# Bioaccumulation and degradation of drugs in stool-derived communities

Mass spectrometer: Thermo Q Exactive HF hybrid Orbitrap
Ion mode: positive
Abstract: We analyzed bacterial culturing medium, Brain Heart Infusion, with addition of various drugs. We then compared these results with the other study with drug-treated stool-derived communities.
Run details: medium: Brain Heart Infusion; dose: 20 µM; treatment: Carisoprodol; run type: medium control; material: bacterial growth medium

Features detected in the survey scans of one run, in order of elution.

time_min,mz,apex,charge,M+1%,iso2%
2.28,477.2380,1.8e6,-,-,-
2.28,315.9306,1.8e6,-,-,-
2.28,206.0947,1.6e6,-,-,-
2.28,301.0951,1.4e6,-,-,-
2.28,96.3098,1.3e6,-,-,-
2.28,77.0392,1.1e6,-,-,-
2.28,515.1940,9.8e5,-,-,-
2.28,354.9420,9.5e5,-,-,-
2.28,537.1545,7.3e5,-,-,-
2.29,167.0833,4.8e6,-,-,-
2.29,91.0546,2.3e6,-,-,-
2.29,664.1916,2.1e6,-,-,-
2.29,132.0809,1.8e6,-,-,-
2.29,145.1083,1.7e6,-,-,-
2.29,190.0863,1.1e6,-,-,-
2.29,207.1130,1.1e6,-,-,-
2.29,121.0780,1.0e6,-,-,-
2.29,93.0702,9.9e5,-,-,-
2.29,315.1819,9.8e5,-,-,-
2.29,105.0702,7.6e5,-,-,-
2.29,79.9901,6.8e5,-,-,-
2.29,288.1557,6.2e5,-,-,-
2.29,119.0731,5.3e5,-,-,-
2.29,102.0467,4.2e5,-,-,-
2.30,484.0441,2.9e6,-,-,-
2.30,130.0652,2.6e6,-,-,-
2.30,648.0680,2.1e6,-,-,-
2.30,591.2909,1.8e6,-,-,-
2.30,353.1377,1.5e6,-,-,-
2.30,404.1346,1.5e6,-,-,-
2.30,77.0394,1.0e6,-,-,-
2.30,317.9283,9.7e5,-,-,-
2.30,518.9653,9.2e5,-,-,-
2.30,240.1457,8.5e5,-,-,-
2.30,530.9924,8.3e5,-,-,-
2.30,486.0422,7.9e5,-,-,-
2.30,528.9943,2.8e6,-,-,-
2.30,124.9228,2.7e6,-,-,-
2.30,327.9579,1.3e6,-,-,-
2.30,112.0508,1.1e6,-,-,-
2.30,201.0888,1.1e6,-,-,-
2.30,602.3660,9.4e5,-,-,-
2.30,493.8822,7.4e5,-,-,-
2.31,131.1180,4.8e6,-,-,-
2.31,290.8473,4.0e6,-,-,-
2.31,206.8860,3.5e6,-,-,-
2.31,409.9207,3.5e6,-,-,-
2.31,282.0487,3.4e6,-,-,-
2.31,433.2445,2.8e6,-,-,-
2.31,252.0457,2.1e6,-,-,-
2.31,399.2603,2.0e6,-,-,-
2.31,437.2163,1.8e6,-,-,-
2.31,331.1167,1.7e6,-,-,-
2.31,471.2007,1.3e6,-,-,-
2.31,114.0915,1.3e6,-,-,-
2.31,292.8454,1.2e6,-,-,-
2.31,117.1024,1.1e6,-,-,-
2.31,488.0964,7.6e5,-,-,-
2.31,378.1196,5.2e5,-,-,-
2.32,377.0643,3.9e6,-,-,-
2.32,427.2187,1.4e6,-,-,-
2.32,302.1501,1.4e6,-,-,-
2.32,293.9732,1.1e6,-,-,-
2.32,403.1490,9.1e5,-,-,-
2.32,249.1269,9.0e5,-,-,-
2.32,375.9364,3.9e6,-,-,-
2.32,132.5282,3.2e6,-,-,-
2.32,131.6778,3.1e6,-,-,-
2.32,173.1286,2.6e6,-,-,-
2.32,345.1843,1.4e6,-,-,-
2.32,459.8975,1.3e6,-,-,-
2.32,379.0624,8.6e5,-,-,-
2.32,558.3137,8.5e5,-,-,-
2.32,302.5195,7.5e5,-,-,-
2.33,265.1119,3.8e6,-,-,-
2.33,465.1748,1.5e6,-,-,-
2.33,158.1178,6.7e5,-,-,-
2.34,524.3079,1.8e6,1,39,-
2.34,431.2322,1.4e6,-,-,-
2.34,195.1606,1.3e6,-,-,-
2.34,469.1883,9.4e5,-,-,-
2.34,441.2344,7.2e5,-,-,-
2.34,313.1434,5.6e5,-,-,-
2.34,209.1285,3.0e6,-,-,-
2.34,305.0666,1.4e6,-,-,-
2.34,242.1612,1.3e6,-,-,-
2.34,548.3066,8.9e5,-,-,-
2.35,300.0416,2.0e6,-,-,-
2.35,618.2592,1.5e6,-,-,-
2.36,203.2232,4.4e6,-,-,-
2.36,295.1654,2.7e6,-,-,-
2.36,69.0703,2.1e6,-,-,-
2.36,196.0970,1.9e6,-,-,-
2.36,360.1920,1.5e6,-,-,-
2.36,550.7927,1.4e6,-,-,-
2.36,227.1392,1.2e6,-,-,-
2.36,230.1520,1.2e6,-,-,-
2.36,146.1652,1.2e6,-,-,-
2.36,102.1281,1.2e6,-,-,-
2.36,292.1656,1.0e6,-,-,-
